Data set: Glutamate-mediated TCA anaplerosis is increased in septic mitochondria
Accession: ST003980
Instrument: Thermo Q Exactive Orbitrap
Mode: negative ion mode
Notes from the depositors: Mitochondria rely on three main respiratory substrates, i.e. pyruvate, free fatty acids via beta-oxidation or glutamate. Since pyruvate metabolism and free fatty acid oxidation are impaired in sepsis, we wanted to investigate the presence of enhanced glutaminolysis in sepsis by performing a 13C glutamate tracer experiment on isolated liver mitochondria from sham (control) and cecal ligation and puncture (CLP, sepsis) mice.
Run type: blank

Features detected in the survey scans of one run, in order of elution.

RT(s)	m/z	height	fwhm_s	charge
1996	416.327	3.9e5	10	1
1996	625.525	2.9e5	8	-
1996	569.511	1.6e5	18	-
1996	789.611	2.8e5	106	-
1996	307.313	2.8e5	14	-
1996	839.561	1.8e5	158	-
1996	529.403	1.6e5	15	-
1997	745.502	3.3e5	34	-
1997	738.507	2.5e5	155	-
1997	793.578	1.7e5	128	-
1997	520.487	1.5e5	22	-
1997	671.100	1.9e6	116	-
1997	481.422	1.5e6	19	-
1997	361.237	8.7e5	8	1
1997	611.509	6.0e5	8	1
1997	544.471	5.8e5	49	-
1997	531.476	5.5e5	30	-
1997	543.414	3.9e5	16	-
1997	674.097	3.1e5	91	-
1997	75.009	2.6e5	3	-
1997	725.594	2.1e5	6	1
1998	825.582	2.6e5	145	-
1998	508.351	1.7e5	24	-
1998	593.419	2.0e5	15	-
1999	516.396	1.4e6	15	-
1999	541.497	6.1e5	17	1
1999	568.508	4.6e5	35	-
1999	834.519	3.6e5	28	-
1999	611.134	3.4e5	55	1
1999	381.261	2.9e5	120	-
1999	366.347	2.8e5	31	-
1999	561.425	1.7e5	18	-
2000	407.312	2.0e5	9	-
2001	746.510	1.8e5	16	-
2001	532.479	1.8e5	18	-
2001	862.593	1.7e5	102	1
2001	861.547	1.2e6	36	1
2001	833.516	7.3e5	28	-
2002	498.429	4.0e5	22	1
2002	857.515	1.3e6	26	1
